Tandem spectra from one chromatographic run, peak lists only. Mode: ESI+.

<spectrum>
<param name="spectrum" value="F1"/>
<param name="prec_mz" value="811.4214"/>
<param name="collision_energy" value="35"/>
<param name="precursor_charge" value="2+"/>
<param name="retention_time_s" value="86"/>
<mz>666.053 667.030 679.874 680.570 722.645 728.133 736.305 737.033 737.938 788.145 788.993 793.299 794.207 801.693 994.532 1065.489 1066.508 1164.559 1165.588 1166.574 1221.562 1222.635</mz>
<height>166 50 466 436 212 59 969 1000 63 372 59 121 56 111 77 117 65 281 197 53 135 79</height>
</spectrum>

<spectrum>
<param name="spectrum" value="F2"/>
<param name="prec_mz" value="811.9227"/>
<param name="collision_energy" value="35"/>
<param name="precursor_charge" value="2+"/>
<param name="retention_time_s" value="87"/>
<mz>666.238 666.991 679.885 680.538 681.440 722.912 723.720 727.903 736.452 737.060 737.873 788.481 793.410 794.210 802.262 995.433 1065.602 1066.553 1164.685 1165.556 1166.505 1222.562</mz>
<height>110 42 107 455 53 122 39 37 213 1000 85 232 54 71 90 36 63 74 87 159 65 78</height>
</spectrum>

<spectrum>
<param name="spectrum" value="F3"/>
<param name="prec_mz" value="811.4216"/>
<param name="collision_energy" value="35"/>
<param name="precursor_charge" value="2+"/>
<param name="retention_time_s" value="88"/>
<mz>308.197 665.817 666.523 680.090 680.984 722.709 727.737 736.570 737.467 788.133 788.981 793.627 801.371 802.033 994.516 1065.482 1066.515 1164.550 1165.572 1166.595 1221.623 1222.592</mz>
<height>29 65 74 487 88 134 35 1000 159 196 44 66 31 44 44 78 33 188 80 26 62 43</height>
</spectrum>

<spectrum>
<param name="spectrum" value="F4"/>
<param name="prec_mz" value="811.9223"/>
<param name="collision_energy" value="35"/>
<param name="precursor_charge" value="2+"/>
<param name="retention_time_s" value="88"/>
<mz>666.205 666.990 680.269 681.035 722.788 723.545 728.133 737.009 738.028 788.524 789.598 793.689 801.823 802.439 995.462 1065.477 1066.529 1164.528 1165.524 1166.552 1221.653 1222.611</mz>
<height>70 48 353 170 85 58 46 1000 69 172 27 74 30 63 29 34 67 69 128 52 25 54</height>
</spectrum>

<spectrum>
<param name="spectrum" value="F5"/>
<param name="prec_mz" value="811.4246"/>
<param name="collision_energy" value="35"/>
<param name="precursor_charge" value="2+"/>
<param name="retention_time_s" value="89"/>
<mz>666.024 680.072 680.861 722.367 723.026 727.776 736.572 737.535 788.120 789.054 793.102 794.078 801.721 994.422 995.524 1065.434 1066.631 1164.490 1165.567 1166.573 1221.509 1222.562</mz>
<height>122 470 78 72 97 50 1000 215 176 51 73 47 78 35 30 56 41 141 116 35 51 57</height>
</spectrum>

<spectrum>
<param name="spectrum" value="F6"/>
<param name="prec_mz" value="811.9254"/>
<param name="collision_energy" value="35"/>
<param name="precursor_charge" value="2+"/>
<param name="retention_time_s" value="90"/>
<mz>308.166 666.279 666.960 680.329 681.094 723.028 727.830 728.604 736.963 738.030 788.548 793.242 794.067 802.163 995.501 1065.576 1066.479 1164.639 1165.554 1166.561 1222.618 1223.620</mz>
<height>22 77 35 379 117 143 27 29 1000 64 176 34 65 60 35 33 52 75 134 52 51 26</height>
</spectrum>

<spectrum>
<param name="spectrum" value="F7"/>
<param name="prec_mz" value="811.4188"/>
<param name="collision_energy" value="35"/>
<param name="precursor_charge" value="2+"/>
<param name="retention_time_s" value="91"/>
<mz>665.851 666.573 680.078 680.990 722.601 723.546 727.553 736.567 737.489 788.152 789.021 793.238 793.909 801.716 994.433 1065.490 1066.498 1164.533 1165.561 1166.610 1221.545 1222.572</mz>
<height>86 68 462 98 121 33 35 1000 201 170 43 85 32 81 32 66 29 151 114 32 65 52</height>
</spectrum>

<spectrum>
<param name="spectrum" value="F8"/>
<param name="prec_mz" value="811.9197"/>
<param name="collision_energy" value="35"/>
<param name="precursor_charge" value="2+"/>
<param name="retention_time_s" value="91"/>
<mz>666.259 667.118 680.270 681.041 722.807 723.525 736.792 737.533 788.619 789.668 793.712 802.168 995.458 1065.503 1066.568 1067.449 1164.569 1165.543 1166.543 1221.648 1222.556 1223.495</mz>
<height>120 46 405 179 116 84 1000 440 247 31 82 111 57 38 98 37 74 183 70 41 71 31</height>
</spectrum>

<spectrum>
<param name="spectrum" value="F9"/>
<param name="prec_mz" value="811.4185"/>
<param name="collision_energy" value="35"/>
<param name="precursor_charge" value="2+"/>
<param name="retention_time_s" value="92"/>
<mz>308.209 666.021 680.070 681.114 722.623 723.506 727.768 736.316 737.031 788.089 789.076 793.078 794.070 801.714 994.468 1065.473 1066.542 1164.531 1165.558 1166.549 1221.526 1222.519</mz>
<height>50 211 874 125 226 48 71 945 1000 313 76 105 62 117 65 111 73 251 161 69 117 60</height>
</spectrum>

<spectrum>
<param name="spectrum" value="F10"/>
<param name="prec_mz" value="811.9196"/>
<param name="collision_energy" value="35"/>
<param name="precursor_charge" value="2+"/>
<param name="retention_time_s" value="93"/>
<mz>666.113 666.986 680.300 681.054 723.055 724.081 728.279 736.849 737.586 788.503 789.431 793.640 802.228 1065.523 1066.491 1067.444 1164.715 1165.566 1166.517 1221.583 1222.599 1223.586</mz>
<height>100 65 517 140 194 38 54 1000 353 218 27 106 101 50 93 30 109 165 61 31 85 34</height>
</spectrum>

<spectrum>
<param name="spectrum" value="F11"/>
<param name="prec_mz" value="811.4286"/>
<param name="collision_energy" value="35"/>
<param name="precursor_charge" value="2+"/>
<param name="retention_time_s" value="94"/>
<mz>665.816 666.545 680.089 680.981 722.675 728.198 736.381 737.027 737.937 788.152 789.181 792.872 793.566 802.058 994.550 1065.485 1066.550 1164.573 1165.505 1166.569 1221.530 1222.554</mz>
<height>109 125 719 146 198 39 1000 838 40 335 77 57 80 71 53 109 70 266 161 45 101 61</height>
</spectrum>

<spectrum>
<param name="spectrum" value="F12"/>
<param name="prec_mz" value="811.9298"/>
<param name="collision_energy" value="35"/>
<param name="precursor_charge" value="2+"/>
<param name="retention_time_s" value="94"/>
<mz>666.198 667.017 680.281 681.009 722.813 723.558 728.526 737.024 788.349 789.002 789.607 793.789 794.633 802.178 995.414 1065.387 1066.483 1164.484 1165.484 1166.580 1221.706 1222.652</mz>
<height>72 42 366 140 74 40 33 1000 108 44 23 81 32 70 24 28 52 68 136 56 27 45</height>
</spectrum>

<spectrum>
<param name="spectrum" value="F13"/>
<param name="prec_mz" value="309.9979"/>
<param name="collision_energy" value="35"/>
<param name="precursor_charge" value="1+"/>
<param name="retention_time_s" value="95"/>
<mz>174.996 177.022 180.134 202.056 203.924 208.144 209.139 210.105 211.152 225.057 240.065 244.047 245.246 246.027 247.125 267.981 281.983</mz>
<height>29 60 30 95 175 55 57 35 45 32 50 295 98 559 73 484 1000</height>
</spectrum>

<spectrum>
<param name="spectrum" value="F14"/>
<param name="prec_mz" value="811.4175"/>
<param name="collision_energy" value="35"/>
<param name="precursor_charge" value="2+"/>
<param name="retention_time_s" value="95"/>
<mz>666.097 667.008 679.897 680.596 722.552 723.350 728.073 736.556 737.563 788.061 788.942 792.993 793.724 801.603 994.487 1065.549 1066.625 1164.563 1165.526 1166.595 1221.550 1222.515</mz>
<height>118 36 278 247 86 31 47 1000 188 131 66 31 56 44 30 88 49 142 112 39 58 58</height>
</spectrum>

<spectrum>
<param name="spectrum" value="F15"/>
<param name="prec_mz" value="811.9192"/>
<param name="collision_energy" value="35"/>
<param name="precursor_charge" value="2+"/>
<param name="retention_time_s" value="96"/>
<mz>666.266 667.101 680.258 681.018 722.838 723.659 728.123 736.462 737.070 737.986 788.511 793.677 794.587 802.142 995.443 1065.473 1066.520 1164.553 1165.521 1166.585 1221.590 1222.587</mz>
<height>123 29 429 166 104 57 49 221 1000 63 259 78 29 93 39 39 65 74 162 51 31 67</height>
</spectrum>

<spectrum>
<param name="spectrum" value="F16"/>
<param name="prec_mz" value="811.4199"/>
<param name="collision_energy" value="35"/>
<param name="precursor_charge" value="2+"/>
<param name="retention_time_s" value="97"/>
<mz>665.826 666.544 680.088 681.009 722.634 727.663 736.579 737.520 780.500 787.839 788.530 793.205 793.922 801.984 994.458 1065.499 1066.524 1164.512 1165.545 1166.584 1221.515 1222.579</mz>
<height>63 89 511 80 146 36 1000 172 24 77 135 71 41 49 41 76 45 150 106 30 72 35</height>
</spectrum>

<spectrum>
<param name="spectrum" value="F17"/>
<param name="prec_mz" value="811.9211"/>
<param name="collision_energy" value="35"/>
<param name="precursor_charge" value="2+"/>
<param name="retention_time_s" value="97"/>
<mz>666.244 666.950 679.959 680.589 681.629 723.040 728.037 736.786 737.530 788.604 789.614 793.795 794.563 802.204 995.496 1066.470 1067.461 1164.522 1165.526 1166.549 1222.492 1223.531</mz>
<height>156 74 160 549 72 156 72 1000 603 304 49 100 49 109 55 76 47 105 214 91 65 47</height>
</spectrum>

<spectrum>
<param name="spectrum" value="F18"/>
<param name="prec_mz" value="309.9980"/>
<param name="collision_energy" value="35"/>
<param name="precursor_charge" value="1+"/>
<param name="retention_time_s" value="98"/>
<mz>175.021 177.033 180.108 201.947 203.900 208.024 209.042 209.947 211.121 240.045 244.064 245.185 246.077 247.116 268.012 281.949</mz>
<height>32 47 23 100 214 58 64 25 37 27 304 78 589 82 512 1000</height>
</spectrum>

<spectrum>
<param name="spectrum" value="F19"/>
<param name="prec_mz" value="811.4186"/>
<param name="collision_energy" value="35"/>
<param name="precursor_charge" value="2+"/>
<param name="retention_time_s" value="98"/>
<mz>666.060 666.992 680.037 680.974 722.669 723.579 727.677 736.594 737.542 788.118 789.065 793.210 794.035 801.689 994.447 1065.456 1066.522 1164.570 1165.546 1166.489 1221.542 1222.598</mz>
<height>124 38 472 92 128 24 42 1000 127 180 33 78 47 62 41 69 38 145 107 36 67 47</height>
</spectrum>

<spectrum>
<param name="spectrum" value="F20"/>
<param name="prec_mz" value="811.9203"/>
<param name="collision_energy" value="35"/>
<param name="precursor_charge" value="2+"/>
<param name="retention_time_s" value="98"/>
<mz>666.328 667.140 680.285 681.097 723.046 728.235 736.927 737.927 788.326 789.055 793.651 794.542 802.222 994.582 995.556 1065.569 1066.553 1164.635 1165.628 1166.597 1222.625 1223.518</mz>
<height>115 32 380 157 149 52 1000 80 134 76 78 27 73 22 26 30 59 71 151 50 58 26</height>
</spectrum>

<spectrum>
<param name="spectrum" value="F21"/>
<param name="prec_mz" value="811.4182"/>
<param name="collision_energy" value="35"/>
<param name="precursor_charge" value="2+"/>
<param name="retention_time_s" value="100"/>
<mz>308.170 666.166 679.865 680.573 722.644 723.506 736.305 736.920 737.543 788.119 788.935 793.237 794.170 801.795 994.402 1065.434 1066.527 1164.535 1165.544 1166.575 1221.591 1222.594</mz>
<height>53 301 538 551 197 55 1000 864 275 354 82 155 64 111 88 157 62 299 185 64 140 98</height>
</spectrum>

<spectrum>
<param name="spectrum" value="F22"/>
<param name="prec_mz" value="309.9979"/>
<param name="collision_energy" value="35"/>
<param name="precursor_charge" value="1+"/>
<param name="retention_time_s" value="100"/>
<mz>175.009 177.037 180.081 202.099 204.035 208.082 209.164 210.085 211.127 224.983 240.051 244.067 245.026 246.051 247.086 267.975 281.945</mz>
<height>27 43 25 90 188 49 52 35 33 34 33 243 65 616 64 479 1000</height>
</spectrum>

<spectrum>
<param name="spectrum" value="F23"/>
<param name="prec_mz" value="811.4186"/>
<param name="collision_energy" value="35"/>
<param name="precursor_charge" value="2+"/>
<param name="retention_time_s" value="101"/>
<mz>666.106 679.812 680.523 681.513 722.633 723.652 727.844 736.328 737.047 737.914 788.122 788.968 793.209 801.587 994.494 1065.489 1066.472 1164.548 1165.564 1166.612 1221.505 1222.558</mz>
<height>205 454 595 63 202 75 89 1000 924 95 292 91 155 69 78 125 73 261 182 73 92 63</height>
</spectrum>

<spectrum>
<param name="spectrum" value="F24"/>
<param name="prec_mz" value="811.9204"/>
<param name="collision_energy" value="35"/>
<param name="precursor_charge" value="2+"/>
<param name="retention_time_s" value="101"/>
<mz>666.227 666.892 679.853 680.586 681.485 723.038 728.079 736.806 737.513 788.560 789.594 793.325 794.142 802.194 995.380 1065.457 1066.562 1164.553 1165.566 1166.602 1222.630 1223.681</mz>
<height>117 65 113 579 48 175 56 1000 452 250 38 51 99 107 36 42 71 81 223 81 76 40</height>
</spectrum>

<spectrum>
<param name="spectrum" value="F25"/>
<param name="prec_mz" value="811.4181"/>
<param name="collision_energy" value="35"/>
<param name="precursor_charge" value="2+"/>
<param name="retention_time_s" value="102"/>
<mz>665.878 666.616 679.804 680.518 722.391 723.087 727.733 736.595 737.495 788.140 789.028 793.218 794.018 801.512 802.126 994.447 1065.501 1066.516 1164.581 1165.579 1221.557 1222.557</mz>
<height>78 73 253 300 76 87 45 1000 172 201 46 78 34 40 34 39 78 45 176 104 67 43</height>
</spectrum>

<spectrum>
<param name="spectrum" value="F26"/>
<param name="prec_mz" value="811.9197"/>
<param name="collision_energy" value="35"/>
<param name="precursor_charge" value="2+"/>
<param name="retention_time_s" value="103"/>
<mz>666.256 666.995 680.395 681.470 722.573 723.173 727.821 728.626 736.799 737.515 788.561 789.448 793.350 794.027 802.177 995.389 1065.452 1066.502 1164.589 1165.555 1166.572 1222.601</mz>
<height>114 58 624 46 32 120 32 39 1000 394 230 35 46 76 83 37 37 68 92 188 71 92</height>
</spectrum>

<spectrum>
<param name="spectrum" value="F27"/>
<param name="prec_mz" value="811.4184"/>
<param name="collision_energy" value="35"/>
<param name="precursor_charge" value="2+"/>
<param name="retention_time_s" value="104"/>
<mz>308.227 666.143 667.057 680.078 681.138 722.333 723.045 727.607 736.628 737.465 787.869 788.598 793.112 793.957 801.720 994.486 1065.470 1066.619 1164.525 1165.626 1221.618 1222.620</mz>
<height>29 134 27 484 110 74 95 40 1000 207 109 116 75 47 70 42 75 37 151 109 62 39</height>
</spectrum>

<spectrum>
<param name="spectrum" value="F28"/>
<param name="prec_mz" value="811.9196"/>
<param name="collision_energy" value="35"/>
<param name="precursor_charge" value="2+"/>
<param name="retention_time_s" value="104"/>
<mz>666.293 667.077 680.333 681.094 722.845 723.603 728.196 736.416 737.141 788.548 793.664 801.866 802.502 994.654 995.483 1065.424 1066.446 1164.484 1165.507 1166.532 1222.594 1223.626</mz>
<height>102 36 401 133 95 32 49 152 1000 202 83 25 50 24 31 30 68 58 146 56 69 28</height>
</spectrum>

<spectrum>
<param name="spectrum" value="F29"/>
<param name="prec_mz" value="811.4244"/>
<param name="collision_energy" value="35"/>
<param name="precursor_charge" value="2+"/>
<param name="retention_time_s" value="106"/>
<mz>308.241 666.045 680.071 680.988 722.349 723.081 727.754 736.614 737.526 788.200 789.044 793.167 794.060 801.475 802.195 994.450 1065.408 1066.485 1164.554 1165.549 1221.559 1222.567</mz>
<height>27 114 443 93 66 56 35 1000 181 186 40 72 46 24 30 41 76 56 161 89 60 46</height>
</spectrum>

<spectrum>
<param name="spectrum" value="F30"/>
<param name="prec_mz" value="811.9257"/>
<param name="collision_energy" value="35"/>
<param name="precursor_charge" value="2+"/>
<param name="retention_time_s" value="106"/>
<mz>308.117 665.958 666.596 680.239 681.053 723.118 727.882 736.812 737.528 788.549 793.333 794.031 802.251 995.509 1065.527 1066.526 1164.579 1165.625 1166.590 1221.633 1222.645 1223.655</mz>
<height>28 46 140 470 211 150 33 1000 434 260 37 98 108 42 41 67 77 188 63 34 82 32</height>
</spectrum>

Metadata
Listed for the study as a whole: Allium tuberosum, Allium fistulosum x Allium tuberosum, Allium fistulosum, blank sample
Acquired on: LTQ-FT (Thermo Fisher Scientific)
Sample: organism: Allium tuberosum; cultivar: Kinumidori; tissue: leaf
Study: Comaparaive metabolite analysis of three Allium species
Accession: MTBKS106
